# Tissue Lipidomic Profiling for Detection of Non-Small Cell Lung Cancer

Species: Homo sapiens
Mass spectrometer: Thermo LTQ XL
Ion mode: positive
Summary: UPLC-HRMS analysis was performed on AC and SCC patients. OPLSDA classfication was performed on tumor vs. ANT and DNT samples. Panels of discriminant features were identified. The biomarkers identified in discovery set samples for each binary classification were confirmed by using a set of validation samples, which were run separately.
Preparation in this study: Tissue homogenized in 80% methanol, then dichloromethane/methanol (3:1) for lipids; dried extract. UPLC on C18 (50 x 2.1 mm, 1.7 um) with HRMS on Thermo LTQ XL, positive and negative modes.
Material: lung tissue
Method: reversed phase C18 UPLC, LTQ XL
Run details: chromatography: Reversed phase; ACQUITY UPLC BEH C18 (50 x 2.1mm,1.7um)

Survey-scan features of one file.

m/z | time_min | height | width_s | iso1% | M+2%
102.1397 | 3.66 | 2.6e5 | 12 | - | -
508.4568 | 3.66 | 2.3e5 | 13 | - | -
309.2268 | 3.66 | 1.1e5 | 109 | - | -
798.5631 | 3.69 | 3.4e5 | 19 | 53 | -
560.5035 | 3.69 | 2.7e5 | 10 | 25 | -
564.4019 | 3.69 | 2.0e5 | 14 | 56 | -
510.4877 | 3.69 | 1.7e5 | 22 | - | -
632.4636 | 3.69 | 1.7e5 | 12 | - | -
165.0911 | 3.69 | 1.5e5 | 19 | - | -
498.4514 | 3.69 | 1.4e5 | 12 | - | -
437.3455 | 3.72 | 4.4e5 | 63 | - | -
816.5733 | 3.72 | 2.5e5 | 27 | - | -
622.5030 | 3.72 | 1.5e5 | 12 | - | -
510.3876 | 3.72 | 1.1e5 | 39 | - | -
464.4307 | 3.74 | 1.9e5 | 10 | - | -
102.1206 | 3.74 | 1.7e5 | 19 | - | -
167.1543 | 3.74 | 1.5e5 | 34 | - | -
113.1075 | 3.74 | 1.3e5 | 68 | - | -
139.1230 | 3.77 | 6.4e5 | 43 | - | -
111.0921 | 3.80 | 2.2e5 | 71 | - | -
642.4359 | 3.83 | 1.4e6 | 12 | 38 | 10
670.4671 | 3.83 | 8.0e5 | 15 | 46 | 11
464.3733 | 3.83 | 7.1e5 | 73 | 33 | -
445.3672 | 3.83 | 2.6e5 | 17 | 45 | -
712.5145 | 3.83 | 2.2e5 | 12 | 56 | -
625.4094 | 3.83 | 2.1e5 | 12 | - | -
102.1161 | 3.83 | 2.1e5 | 12 | - | -
443.3957 | 3.83 | 1.6e5 | 60 | - | -
726.5311 | 3.83 | 1.5e5 | 9 | - | -
397.3029 | 3.83 | 1.2e5 | 93 | - | -
420.4044 | 3.83 | 1.2e5 | 14 | - | -
136.0618 | 3.86 | 8.5e5 | 249 | - | -
430.4080 | 3.86 | 3.5e5 | 56 | - | -
884.5426 | 3.86 | 3.4e5 | 12 | 63 | 22
485.3602 | 3.86 | 3.0e5 | 15 | 28 | -
448.2905 | 3.86 | 1.9e5 | 49 | - | -
488.4456 | 3.86 | 1.0e5 | 51 | - | -
436.3419 | 3.89 | 1.3e6 | 73 | - | -
324.2166 | 3.89 | 6.5e5 | 49 | 25 | -
647.5117 | 3.89 | 6.0e5 | 12 | 42 | -
468.4775 | 3.89 | 2.1e5 | 12 | - | -
590.4536 | 3.89 | 2.0e5 | 14 | - | -
415.3567 | 3.89 | 1.7e5 | 14 | - | -
455.3499 | 3.89 | 1.6e5 | 14 | - | -
817.5770 | 3.89 | 1.5e5 | 15 | - | -
564.4442 | 3.89 | 1.2e5 | 34 | - | -
493.3498 | 3.91 | 1.8e6 | 12 | 29 | -
327.2528 | 3.91 | 4.8e5 | 12 | 18 | -
509.3239 | 3.91 | 4.8e5 | 12 | 38 | -
558.4723 | 3.91 | 3.0e5 | 12 | 41 | -
102.1397 | 3.91 | 2.9e5 | 31 | - | -
698.4982 | 3.91 | 2.8e5 | 10 | - | -
572.4876 | 3.91 | 2.4e5 | 12 | 36 | -
547.5197 | 3.91 | 1.8e5 | 14 | - | -
502.4099 | 3.91 | 1.3e5 | 9 | - | -
425.2146 | 3.91 | 1.2e5 | 68 | - | -
302.1443 | 3.94 | 1.0e5 | 92 | - | -
227.1753 | 3.97 | 1.3e5 | 112 | - | -
136.0869 | 3.97 | 1.0e5 | 105 | - | -
138.0174 | 3.97 | 1.0e5 | 93 | - | -
650.4748 | 4.00 | 1.2e6 | 12 | 34 | -
592.4696 | 4.03 | 1.7e6 | 12 | 35 | 7
429.4046 | 4.03 | 1.2e6 | 63 | - | -
566.4538 | 4.03 | 1.1e6 | 14 | 32 | 8
673.5271 | 4.03 | 1.0e6 | 14 | 47 | 10
352.3570 | 4.03 | 8.2e5 | 14 | 26 | -
536.5034 | 4.03 | 6.8e5 | 27 | 39 | -
600.5556 | 4.03 | 3.4e5 | 12 | 37 | -
204.1414 | 4.03 | 3.3e5 | 342 | - | -
116.1472 | 4.03 | 2.6e5 | 75 | - | -
102.1164 | 4.03 | 1.9e5 | 32 | - | -
555.3013 | 4.03 | 1.7e5 | 54 | - | -
786.5271 | 4.03 | 1.5e5 | 22 | 56 | -
689.6905 | 4.03 | 1.3e5 | 10 | - | -
810.5263 | 4.03 | 1.2e5 | 27 | - | -
640.1940 | 4.06 | 3.1e5 | 12 | 63 | 50
595.1363 | 4.06 | 2.4e5 | 12 | 50 | 33
223.0625 | 4.06 | 1.9e5 | 10 | - | -
102.1003 | 4.06 | 1.8e5 | 37 | - | -
355.0692 | 4.06 | 1.7e5 | 14 | - | -
299.0615 | 4.06 | 1.3e5 | 10 | - | -
594.4486 | 4.06 | 1.3e5 | 14 | - | -
326.3414 | 4.06 | 1.1e5 | 19 | - | -
676.4904 | 4.08 | 3.6e5 | 27 | 37 | -
860.5424 | 4.08 | 3.0e5 | 14 | 50 | -
297.0822 | 4.08 | 1.6e5 | 14 | - | -
441.3724 | 4.08 | 1.0e5 | 77 | - | -
118.0864 | 4.11 | 2.3e6 | 51 | - | -
552.1963 | 4.11 | 1.8e6 | 10 | 46 | 32
548.4072 | 4.11 | 5.1e5 | 12 | 35 | -
522.3920 | 4.11 | 3.1e5 | 14 | 33 | 16
371.1008 | 4.11 | 2.2e5 | 12 | - | -
498.4876 | 4.11 | 1.8e5 | 10 | - | -
117.1388 | 4.11 | 1.6e5 | 225 | - | -
241.2217 | 4.11 | 1.3e5 | 41 | - | -
419.3511 | 4.11 | 1.3e5 | 10 | - | -
211.1935 | 4.11 | 1.1e5 | 41 | - | -
696.5241 | 4.14 | 1.4e5 | 87 | - | -
610.4075 | 4.14 | 1.2e5 | 20 | - | -
580.2276 | 4.14 | 1.1e5 | 10 | - | -
